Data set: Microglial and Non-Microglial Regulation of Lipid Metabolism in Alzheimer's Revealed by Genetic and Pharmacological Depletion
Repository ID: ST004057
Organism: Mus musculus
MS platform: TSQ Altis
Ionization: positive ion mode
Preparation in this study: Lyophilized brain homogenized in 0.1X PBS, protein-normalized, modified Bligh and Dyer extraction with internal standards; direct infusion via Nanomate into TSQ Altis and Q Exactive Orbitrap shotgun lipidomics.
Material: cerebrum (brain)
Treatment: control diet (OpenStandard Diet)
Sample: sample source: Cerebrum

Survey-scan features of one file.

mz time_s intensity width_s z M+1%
585.2 5 2.5e5 6 - -
665.4 7 1.8e5 18 - -
943.3 8 2.1e5 7 - -
648.0 9 2.5e5 7 - -
880.8 9 2.5e5 7 - -
518.0 9 2.1e5 8 - -
584.4 9 2.0e5 33 - -
620.1 9 1.9e5 17 - -
909.1 10 2.1e5 13 - -
664.9 11 2.3e5 13 - -
643.9 11 2.0e5 16 - -
931.1 12 2.4e5 15 - -
985.8 12 2.3e5 6 - -
992.0 12 2.0e5 12 - -
968.0 12 2.0e5 6 - -
581.3 13 2.4e5 34 - -
893.2 13 2.0e5 13 - -
937.9 13 2.0e5 13 - -
520.1 13 1.6e5 5 - -
634.7 15 2.5e5 15 - -
891.0 15 2.4e5 13 - -
607.7 15 2.0e5 11 - -
950.4 16 2.5e5 14 1 91
933.3 16 2.3e5 18 - -
671.8 16 2.0e5 7 - -
987.1 17 2.0e5 12 - -
656.8 17 1.6e5 11 - -
608.5 17 1.5e5 15 - -
559.1 18 2.4e5 6 - -
940.7 18 2.3e5 8 - -
555.3 19 2.3e5 15 - -
611.8 19 1.6e5 14 - -
686.2 20 2.3e5 13 - -
666.0 20 1.9e5 13 - -
514.2 20 1.9e5 47 - -
580.6 21 2.5e5 5 - -
984.3 21 2.5e5 15 1 90
966.2 21 2.3e5 293 - -
597.2 22 2.5e5 50 - -
995.7 22 2.4e5 19 - -
575.8 22 2.4e5 19 - -
932.8 22 2.4e5 15 - -
930.0 22 2.1e5 9 - -
671.0 22 1.7e5 16 - -
981.9 23 1.9e5 22 - -
564.4 24 2.4e5 46 - -
935.1 25 2.4e5 11 - -
983.2 25 2.4e5 22 - -
641.6 25 2.3e5 9 - -
951.7 26 2.5e5 13 - -
620.4 26 2.3e5 43 - -
616.5 26 2.1e5 8 - -
555.9 26 1.7e5 12 - -
523.7 27 2.0e5 10 - -
520.8 27 1.5e5 7 - -
557.0 28 2.2e5 10 - -
944.1 29 2.5e5 26 - -
541.9 29 2.2e5 10 - -
649.8 29 2.0e5 7 - -
650.8 30 2.5e5 30 - -
962.9 30 2.5e5 22 - -
608.6 30 1.9e5 12 - -
873.0 31 2.4e5 13 - -
643.3 31 2.4e5 11 - -
638.5 31 2.3e5 22 - -
551.8 31 2.1e5 19 - -
995.6 31 2.0e5 4 - -
659.1 31 1.8e5 9 - -
981.0 32 2.4e5 20 - -
988.0 32 2.4e5 37 - -
628.6 32 2.2e5 11 - -
951.9 32 2.0e5 4 - -
585.0 32 1.6e5 5 - -
998.1 33 2.4e5 12 - -
880.2 33 2.2e5 9 - -
597.8 33 2.1e5 26 - -
506.3 34 2.3e5 31 - -
883.0 34 2.2e5 7 - -
555.3 34 2.0e5 10 - -
626.0 34 1.4e5 5 - -
989.5 35 2.4e5 15 - -
584.1 35 1.9e5 12 - -
542.3 35 1.9e5 5 - -
634.9 37 2.4e5 18 - -
520.3 37 1.9e5 49 - -
636.8 39 2.5e5 16 - -
510.8 39 2.1e5 10 - -
607.9 39 1.8e5 26 - -
616.5 40 2.1e5 8 - -
535.6 40 1.8e5 10 - -
964.1 41 2.5e5 15 - -
960.8 41 2.5e5 18 - -
581.4 41 2.4e5 26 - -
610.7 41 1.9e5 21 - -
881.9 42 2.2e5 6 - -
921.0 43 2.5e5 19 - -
588.0 43 2.4e5 8 - -
889.1 43 2.2e5 8 - -
576.9 43 2.0e5 11 - -
645.9 44 2.1e5 7 - -
612.8 44 2.0e5 14 - -
569.4 45 2.2e5 17 - -
626.7 45 2.0e5 6 - -
993.1 46 2.4e5 285 1 65
905.8 46 2.3e5 16 - -
638.2 46 2.1e5 23 - -
644.5 46 2.0e5 48 - -
590.3 46 1.6e5 7 - -
671.1 46 1.5e5 10 - -
935.1 47 2.5e5 20 - -
956.8 47 2.4e5 10 - -
562.5 47 2.0e5 22 - -
668.3 48 2.4e5 7 - -
534.1 48 2.3e5 10 - -
598.1 48 2.2e5 19 - -
714.1 49 2.4e5 9 - -
553.4 49 2.3e5 24 - -
936.0 50 2.4e5 263 - -
655.0 50 2.4e5 6 - -
995.3 50 2.3e5 278 1 97
662.3 50 2.1e5 11 - -
587.6 50 2.0e5 12 - -
570.0 50 1.9e5 13 - -
614.0 50 1.3e5 7 - -
954.0 51 2.5e5 275 - -
647.2 51 2.4e5 10 - -
649.8 51 1.6e5 11 - -
998.9 52 2.5e5 276 - -
590.6 52 2.1e5 11 - -
542.2 52 2.0e5 19 - -
592.5 52 1.8e5 21 - -
584.4 52 1.5e5 10 - -
991.7 53 2.5e5 249 - -
614.6 53 2.0e5 21 - -
513.0 54 1.7e5 33 - -
964.1 55 2.5e5 256 - -
577.4 55 2.3e5 29 - -
591.2 55 2.0e5 15 - -
555.6 55 1.5e5 12 - -
554.2 56 2.2e5 23 - -
986.9 56 2.2e5 255 - -
888.9 56 2.1e5 251 - -
589.9 56 2.1e5 12 - -
641.8 56 1.9e5 12 - -
606.9 56 1.9e5 8 - -
910.9 57 2.5e5 249 - -
519.6 57 1.9e5 14 - -
542.3 57 1.9e5 5 - -
571.7 57 1.6e5 8 - -
939.3 58 2.4e5 7 - -
646.0 58 2.2e5 6 - -
578.1 58 1.9e5 7 - -
637.7 58 1.9e5 7 - -
951.9 58 1.7e5 247 - -
504.4 58 1.7e5 35 - -
995.8 59 2.0e5 269 - -
661.0 59 1.8e5 10 - -
921.3 60 2.2e5 247 - -
608.7 60 1.6e5 251 - -
666.5 301 2.5e5 291 - -
917.1 301 2.3e5 249 - -
945.1 301 1.6e5 253 - -
947.1 302 2.5e5 248 - -
665.1 302 2.5e5 250 - -
906.8 302 2.5e5 245 - -
906.2 302 2.5e5 248 - -
650.3 302 2.4e5 249 - -
941.9 302 2.2e5 248 - -
644.6 303 2.4e5 247 - -
991.3 303 2.2e5 249 - -
912.0 304 1.9e5 6 - -
960.0 305 1.7e5 4 - -
929.1 305 2.3e5 255 - -
957.1 307 2.2e5 5 - -
957.9 347 1.9e5 7 - -
980.3 349 2.1e5 6 - -
982.0 351 2.5e5 22 - -
944.2 351 2.3e5 5 - -
665.8 354 2.5e5 9 - -
967.2 354 1.9e5 7 - -
981.2 355 2.5e5 12 - -
956.0 357 2.3e5 10 - -
962.2 360 2.5e5 27 - -
977.9 362 2.2e5 12 - -
908.3 365 2.5e5 14 - -
665.1 366 2.5e5 4 - -
605.7 367 2.5e5 8 - -
891.9 367 2.1e5 6 - -
953.9 368 2.3e5 22 - -
984.8 368 2.1e5 7 - -
950.0 369 2.2e5 10 - -
960.0 370 2.5e5 9 - -
628.7 370 2.0e5 10 - -
902.2 370 1.9e5 6 - -
668.7 370 1.7e5 6 - -
998.4 371 2.5e5 14 - -
964.2 371 2.5e5 11 - -
939.9 371 2.4e5 7 - -
956.1 371 2.3e5 15 - -
986.0 372 2.5e5 6 - -
